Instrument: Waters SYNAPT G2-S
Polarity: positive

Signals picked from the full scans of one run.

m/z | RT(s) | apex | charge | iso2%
181.098 | 48 | 9.7e2 | - | -
134.060 | 48 | 9.4e2 | - | -
174.076 | 48 | 3.8e2 | - | -
112.087 | 49 | 5.3e3 | - | -
165.065 | 49 | 4.5e3 | - | -
184.060 | 49 | 4.3e3 | - | -
227.103 | 49 | 4.1e3 | - | -
166.050 | 49 | 4.1e3 | - | -
370.074 | 49 | 3.1e3 | - | -
443.115 | 49 | 3.1e3 | - | -
430.198 | 49 | 3.1e3 | - | -
135.029 | 49 | 2.9e3 | - | -
262.093 | 49 | 2.4e3 | - | -
227.067 | 49 | 2.2e3 | - | -
286.140 | 49 | 1.7e3 | - | -
228.069 | 49 | 1.7e3 | - | -
195.076 | 49 | 1.6e3 | - | -
185.129 | 49 | 1.6e3 | - | -
210.077 | 49 | 1.5e3 | - | -
252.090 | 49 | 9.8e2 | - | -
184.097 | 49 | 9.3e2 | - | -
136.041 | 49 | 8.3e2 | - | -
164.071 | 49 | 7.2e2 | - | -
167.118 | 49 | 7.2e2 | - | -
261.094 | 51 | 5.8e3 | - | -
124.040 | 51 | 5.8e3 | - | -
170.045 | 51 | 5.6e3 | - | -
122.025 | 51 | 5.0e3 | - | -
304.151 | 51 | 4.9e3 | - | -
217.118 | 51 | 4.6e3 | - | -
218.047 | 51 | 4.1e3 | - | -
420.197 | 51 | 3.8e3 | - | -
243.098 | 51 | 3.5e3 | - | -
617.241 | 51 | 3.4e3 | - | -
438.143 | 51 | 3.4e3 | - | -
162.057 | 51 | 3.0e3 | - | -
200.038 | 51 | 3.0e3 | - | -
205.138 | 51 | 2.9e3 | - | -
313.139 | 51 | 2.8e3 | - | -
275.160 | 51 | 2.7e3 | - | -
140.034 | 51 | 2.1e3 | - | -
231.145 | 51 | 2.0e3 | - | -
152.071 | 51 | 2.0e3 | - | -
204.087 | 51 | 2.0e3 | - | -
288.119 | 51 | 1.8e3 | - | -
258.080 | 51 | 1.7e3 | - | -
242.114 | 51 | 1.6e3 | - | -
199.108 | 51 | 1.4e3 | - | -
270.108 | 51 | 1.3e3 | - | -
295.128 | 51 | 1.0e3 | - | -
209.092 | 51 | 8.7e2 | - | -
359.156 | 51 | 7.3e2 | - | -
387.197 | 51 | 7.2e2 | - | -
266.070 | 51 | 7.1e2 | - | -
229.070 | 51 | 4.7e2 | - | -
383.095 | 52 | 6.1e3 | - | -
167.071 | 52 | 5.9e3 | - | -
180.052 | 52 | 5.3e3 | - | -
284.026 | 52 | 3.9e3 | - | -
245.150 | 52 | 3.7e3 | - | -
138.092 | 52 | 2.8e3 | - | -
326.091 | 52 | 2.5e3 | - | -
243.145 | 52 | 1.8e3 | - | -
264.091 | 52 | 1.5e3 | - | -
156.102 | 52 | 1.4e3 | - | -
212.092 | 52 | 1.4e3 | - | -
229.032 | 52 | 1.4e3 | - | -
267.145 | 52 | 1.4e3 | - | -
257.113 | 52 | 1.3e3 | - | -
220.060 | 52 | 1.2e3 | - | -
250.038 | 52 | 1.1e3 | - | -
198.112 | 52 | 1.1e3 | - | -
135.045 | 52 | 1.1e3 | - | -
275.123 | 52 | 9.9e2 | - | -
245.123 | 52 | 8.4e2 | - | -
305.127 | 52 | 7.1e2 | - | -
198.124 | 52 | 5.0e2 | - | -
347.156 | 53 | 2.5e3 | - | -
143.082 | 53 | 2.3e3 | - | -
100.076 | 53 | 2.2e3 | - | -
225.086 | 53 | 2.2e3 | - | -
354.080 | 53 | 2.2e3 | - | -
370.053 | 53 | 2.1e3 | - | -
223.107 | 53 | 2.1e3 | - | -
332.098 | 53 | 2.0e3 | - | -
315.128 | 53 | 2.0e3 | - | -
156.981 | 53 | 2.0e3 | - | -
306.156 | 53 | 1.9e3 | - | -
194.067 | 53 | 1.9e3 | - | -
149.046 | 53 | 1.9e3 | - | -
227.139 | 53 | 1.6e3 | - | -
260.077 | 53 | 1.6e3 | - | -
366.140 | 53 | 1.6e3 | - | -
157.097 | 53 | 1.3e3 | - | -
253.118 | 53 | 1.3e3 | - | -
186.022 | 53 | 1.2e3 | - | -
192.089 | 53 | 1.2e3 | - | -
437.129 | 53 | 1.2e3 | - | -
194.082 | 53 | 1.1e3 | - | -
178.049 | 53 | 1.1e3 | - | -
118.086 | 53 | 9.5e2 | - | -
244.093 | 53 | 7.4e2 | - | -
210.087 | 53 | 7.4e2 | - | -
259.093 | 53 | 6.4e2 | - | -
208.097 | 53 | 3.4e2 | - | -
231.084 | 54 | 5.6e3 | - | -
119.016 | 54 | 3.3e3 | - | -
169.061 | 54 | 3.1e3 | - | -
152.034 | 54 | 2.8e3 | - | -
398.068 | 54 | 2.3e3 | - | -
197.092 | 54 | 2.1e3 | - | -
179.081 | 54 | 2.0e3 | - | -
343.162 | 54 | 1.8e3 | - | -
226.107 | 54 | 1.6e3 | - | -
200.128 | 54 | 1.6e3 | - | -
246.080 | 54 | 1.2e3 | - | -
379.171 | 54 | 8.9e2 | - | -
137.071 | 54 | 7.3e2 | - | -
224.103 | 54 | 6.8e2 | - | -
281.112 | 54 | 5.0e2 | - | -
258.098 | 54 | 4.6e2 | - | -
177.102 | 55 | 5.9e3 | - | -
338.087 | 55 | 5.4e3 | - | -
315.166 | 55 | 4.8e3 | - | -
256.093 | 55 | 4.7e3 | - | -
191.037 | 55 | 4.4e3 | - | -
356.098 | 55 | 3.7e3 | - | -
329.146 | 55 | 3.5e3 | - | -
208.062 | 55 | 3.3e3 | - | -
134.082 | 55 | 2.3e3 | - | -
176.092 | 55 | 1.9e3 | - | -
145.050 | 55 | 1.8e3 | - | -
223.021 | 55 | 1.6e3 | - | -
212.103 | 55 | 1.5e3 | - | -
230.046 | 55 | 9.3e2 | - | -
190.053 | 55 | 8.6e2 | - | -
358.108 | 55 | 7.0e2 | - | -
310.101 | 55 | 6.3e2 | - | -
421.084 | 56 | 5.7e3 | - | -
187.108 | 56 | 4.0e3 | - | -
169.097 | 56 | 3.2e3 | - | -
158.081 | 56 | 3.0e3 | - | -
180.102 | 56 | 3.0e3 | - | -
183.113 | 56 | 2.1e3 | - | -
488.176 | 56 | 2.0e3 | - | -
242.066 | 56 | 2.0e3 | - | -
483.083 | 56 | 2.0e3 | - | -
506.187 | 56 | 1.7e3 | - | -
247.129 | 56 | 1.2e3 | - | -
230.122 | 56 | 1.2e3 | - | -
277.087 | 56 | 5.0e2 | - | -
299.064 | 56 | 4.5e2 | - | -
147.078 | 56 | 3.8e2 | - | -
237.125 | 56 | 3.8e2 | - | -
636.085 | 57 | 6.0e3 | - | -
348.070 | 57 | 4.9e3 | - | -
259.075 | 57 | 2.9e3 | - | -
286.139 | 57 | 2.2e3 | - | -
221.092 | 57 | 1.8e3 | - | -
110.060 | 57 | 1.5e3 | - | -
228.085 | 57 | 1.3e3 | - | -
180.066 | 57 | 1.2e3 | - | -
185.042 | 57 | 1.1e3 | - | -
355.064 | 57 | 6.2e2 | - | -
190.107 | 57 | 5.8e2 | - | -
303.069 | 57 | 3.5e2 | - | -
214.108 | 57 | 3.3e2 | - | -
370.172 | 58 | 3.9e3 | - | -
226.119 | 58 | 2.2e3 | - | -
139.051 | 58 | 1.4e3 | - | -
371.057 | 58 | 1.4e3 | - | -
317.171 | 58 | 1.2e3 | - | -
141.019 | 58 | 1.1e3 | - | -
515.210 | 58 | 7.6e2 | - | -
224.055 | 58 | 4.9e2 | - | -
266.088 | 58 | 3.8e2 | - | -
112.051 | 59 | 4.9e3 | - | -
307.079 | 59 | 4.5e3 | - | -
198.075 | 59 | 3.7e3 | - | -
189.076 | 59 | 3.6e3 | - | -
258.108 | 59 | 2.0e3 | - | -
178.097 | 59 | 1.9e3 | - | -
196.096 | 59 | 1.4e3 | - | -
261.054 | 59 | 1.4e3 | - | -
178.951 | 59 | 9.7e2 | - | -
265.130 | 59 | 7.9e2 | - | -
207.113 | 59 | 7.1e2 | - | -
159.066 | 59 | 5.7e2 | - | -
168.029 | 60 | 4.9e3 | - | -
185.092 | 60 | 4.0e3 | - | -
303.992 | 60 | 3.6e3 | - | -
357.922 | 60 | 3.4e3 | - | -
341.948 | 60 | 3.2e3 | - | -
124.076 | 60 | 2.4e3 | - | -
133.032 | 60 | 2.4e3 | - | -
167.082 | 60 | 2.3e3 | - | -
149.071 | 60 | 2.0e3 | - | -
343.063 | 60 | 2.0e3 | - | -
211.108 | 60 | 1.9e3 | - | -
202.053 | 60 | 1.3e3 | - | -
274.093 | 60 | 1.1e3 | - | -
186.040 | 60 | 8.2e2 | - | -
344.097 | 60 | 6.8e2 | - | -
241.118 | 60 | 6.6e2 | - | -
132.102 | 61 | 4.2e3 | - | -
423.090 | 61 | 3.6e3 | - | -
407.116 | 61 | 2.8e3 | - | -
104.071 | 61 | 2.7e3 | - | -
194.081 | 61 | 2.5e3 | - | -
259.166 | 61 | 2.4e3 | - | -
244.155 | 61 | 2.2e3 | - | -
240.087 | 61 | 1.5e3 | - | -
367.172 | 61 | 1.4e3 | - | -
156.114 | 61 | 1.1e3 | - | -
270.095 | 61 | 1.1e3 | - | -
206.102 | 61 | 1.0e3 | - | -
311.137 | 61 | 8.6e2 | - | -
230.102 | 61 | 8.0e2 | - | -
196.059 | 61 | 7.6e2 | - | -
205.071 | 61 | 7.0e2 | - | -
145.106 | 61 | 4.4e2 | - | -
240.099 | 61 | 3.2e2 | - | -
366.110 | 61 | 3.0e2 | - | -
361.208 | 62 | 5.3e3 | - | -
251.064 | 62 | 4.2e3 | - | -
126.092 | 62 | 4.1e3 | - | -
223.144 | 62 | 3.6e3 | - | -
225.123 | 62 | 3.3e3 | - | -
311.124 | 62 | 2.5e3 | 1 | -
249.123 | 62 | 2.5e3 | - | -
305.089 | 62 | 2.5e3 | - | -
298.092 | 62 | 2.2e3 | - | -
210.076 | 62 | 1.9e3 | 1 | -
154.087 | 62 | 1.7e3 | - | -
270.110 | 62 | 1.6e3 | - | -
179.118 | 62 | 1.3e3 | - | -
340.064 | 62 | 1.2e3 | - | -
282.135 | 62 | 9.2e2 | - | -
297.108 | 62 | 8.9e2 | - | -
348.050 | 62 | 8.9e2 | - | -
354.078 | 62 | 8.3e2 | - | -
332.077 | 62 | 5.7e2 | - | -
224.036 | 62 | 5.0e2 | - | -
348.069 | 63 | 5.4e3 | - | -
146.060 | 63 | 4.2e3 | - | -
237.087 | 63 | 3.0e3 | - | -
121.065 | 63 | 2.6e3 | - | -
287.074 | 63 | 2.1e3 | - | -
402.143 | 63 | 1.9e3 | - | -
286.091 | 63 | 1.5e3 | - | -
134.027 | 63 | 1.3e3 | - | -
266.150 | 63 | 1.1e3 | - | -
303.048 | 63 | 1.1e3 | - | -
475.134 | 63 | 1.0e3 | - | -
199.022 | 63 | 9.6e2 | - | -
241.065 | 63 | 8.1e2 | - | -
158.912 | 63 | 6.5e2 | - | -
174.887 | 63 | 6.2e2 | - | -
488.197 | 63 | 4.2e2 | - | -
284.113 | 63 | 4.1e2 | - | -
300.105 | 63 | 3.8e2 | - | -
314.068 | 63 | 3.6e2 | - | -
659.111 | 64 | 6.3e3 | 1 | -
186.076 | 64 | 4.2e3 | - | -
144.066 | 64 | 2.4e3 | - | -
170.093 | 64 | 2.2e3 | - | -
616.257 | 64 | 1.9e3 | - | -
169.061 | 64 | 1.8e3 | - | -
267.095 | 64 | 1.2e3 | - | -
202.107 | 64 | 1.1e3 | - | -
332.097 | 64 | 6.3e2 | - | -
214.121 | 64 | 5.6e2 | - | -
249.872 | 64 | 4.6e2 | - | -
201.123 | 64 | 4.0e2 | - | -
263.889 | 64 | 3.2e2 | - | -
358.115 | 64 | 3.1e2 | - | -
174.055 | 65 | 5.7e3 | - | -
150.103 | 65 | 9.5e2 | - | -
132.102 | 67 | 5.3e3 | - | -
158.081 | 67 | 5.0e3 | - | -
168.066 | 67 | 4.1e3 | - | -
110.060 | 67 | 3.7e3 | - | -
422.195 | 67 | 3.2e3 | - | -
514.081 | 67 | 1.4e3 | 1 | -
110.035 | 67 | 1.4e3 | - | -
278.066 | 67 | 1.3e3 | - | -
259.129 | 67 | 1.3e3 | - | -
510.064 | 67 | 8.3e2 | - | -
159.028 | 67 | 7.8e2 | - | -
207.076 | 67 | 6.5e2 | - | -
245.114 | 67 | 5.9e2 | - | -
199.074 | 67 | 4.6e2 | - | -
297.058 | 67 | 3.7e2 | - | -
233.113 | 68 | 4.7e3 | - | -
108.045 | 68 | 3.9e3 | - | -
230.114 | 68 | 3.8e3 | - | -
187.108 | 68 | 3.2e3 | - | -
303.112 | 68 | 2.9e3 | - | -
122.024 | 68 | 1.6e3 | - | -
442.097 | 68 | 1.4e3 | - | -
250.073 | 68 | 7.9e2 | - | -
135.055 | 68 | 7.2e2 | - | -
101.060 | 68 | 4.5e2 | - | -
508.734 | 68 | 4.3e2 | - | -
432.092 | 68 | 4.1e2 | - | -
249.055 | 68 | 3.7e2 | - | -
195.077 | 69 | 5.1e3 | - | -
114.067 | 69 | 4.1e3 | - | -
126.055 | 69 | 3.1e3 | - | -
167.032 | 69 | 2.7e3 | - | -
100.076 | 69 | 2.4e3 | - | -
243.073 | 69 | 2.0e3 | - | -
375.115 | 69 | 2.0e3 | - | -
261.099 | 69 | 1.9e3 | - | -
321.082 | 69 | 1.9e3 | - | -
143.082 | 69 | 1.7e3 | - | -
125.071 | 69 | 1.6e3 | - | -
244.129 | 69 | 1.3e3 | - | -
456.996 | 69 | 8.2e2 | - | -
146.081 | 69 | 6.9e2 | - | -
138.019 | 69 | 4.7e2 | - | -
203.049 | 69 | 4.5e2 | - | -
180.113 | 69 | 4.0e2 | - | -
271.140 | 70 | 5.9e3 | - | -
127.123 | 70 | 2.0e3 | - | -
212.053 | 70 | 1.7e3 | - | -
210.076 | 70 | 1.7e3 | - | -
261.144 | 70 | 1.3e3 | - | -
198.124 | 70 | 1.3e3 | - | -
492.254 | 70 | 1.2e3 | 2 | -
208.100 | 70 | 1.2e3 | - | -
273.107 | 70 | 7.3e2 | - | -
318.040 | 70 | 6.5e2 | - | -
316.104 | 70 | 4.1e2 | - | -
115.087 | 71 | 4.2e3 | - | -
215.139 | 71 | 4.1e3 | - | -
230.139 | 71 | 4.0e3 | 1 | -
430.156 | 71 | 3.1e3 | - | -
347.156 | 71 | 3.0e3 | - | -
200.103 | 71 | 2.5e3 | - | -
453.079 | 71 | 1.8e3 | - | -
129.102 | 71 | 1.7e3 | - | -
171.113 | 71 | 1.6e3 | - | -
302.067 | 71 | 1.4e3 | - | -
462.195 | 71 | 1.3e3 | - | -
221.081 | 71 | 1.3e3 | - | -
139.087 | 71 | 1.1e3 | - | -
329.145 | 71 | 1.0e3 | - | -
316.137 | 71 | 9.2e2 | - | -
312.119 | 71 | 7.9e2 | - | -
238.155 | 71 | 6.7e2 | - | -
444.185 | 71 | 5.8e2 | - | -
224.129 | 71 | 5.5e2 | - | -
243.096 | 71 | 4.7e2 | - | -
167.117 | 71 | 4.0e2 | - | -
334.109 | 71 | 4.0e2 | - | -
205.053 | 72 | 6.4e3 | - | -
222.079 | 72 | 6.2e3 | - | -
198.075 | 72 | 5.8e3 | - | -
382.149 | 72 | 5.2e3 | 1 | -
127.039 | 72 | 4.0e3 | - | -
146.060 | 72 | 2.5e3 | - | -
206.118 | 72 | 1.5e3 | - | -
242.113 | 72 | 1.2e3 | - | -
176.072 | 72 | 1.2e3 | - | -
237.087 | 72 | 8.8e2 | - | -
302.134 | 72 | 8.4e2 | - | -
264.090 | 72 | 7.2e2 | - | -
284.125 | 72 | 6.6e2 | - | -
462.197 | 72 | 5.9e2 | - | -
212.128 | 72 | 5.8e2 | - | -
265.085 | 73 | 6.1e3 | 1 | -
243.043 | 73 | 5.9e3 | - | -
307.059 | 73 | 5.1e3 | - | -
294.154 | 73 | 3.9e3 | 1 | -
152.057 | 73 | 3.4e3 | - | -
271.038 | 73 | 2.4e3 | - | -
147.046 | 73 | 2.1e3 | - | -
166.087 | 73 | 1.8e3 | - | -
260.197 | 73 | 1.7e3 | - | -
171.077 | 73 | 1.6e3 | - | -
137.060 | 73 | 1.5e3 | - | -
260.055 | 73 | 1.5e3 | - | -
219.079 | 73 | 1.3e3 | - | -
341.048 | 73 | 1.2e3 | - | -
202.119 | 73 | 9.0e2 | - | -
285.051 | 73 | 7.9e2 | - | -
568.173 | 73 | 4.2e2 | - | -
133.031 | 73 | 3.7e2 | - | -
230.113 | 74 | 5.4e3 | - | -
170.045 | 74 | 4.2e3 | - | -
169.061 | 74 | 3.6e3 | - | -
240.087 | 74 | 2.1e3 | - | -
156.113 | 74 | 1.9e3 | - | -
218.102 | 74 | 1.9e3 | - | -
158.118 | 74 | 1.8e3 | - | -
186.020 | 74 | 1.3e3 | - | -
177.033 | 74 | 1.1e3 | - | -
529.224 | 74 | 7.0e2 | - | -
487.105 | 75 | 6.1e3 | - | -
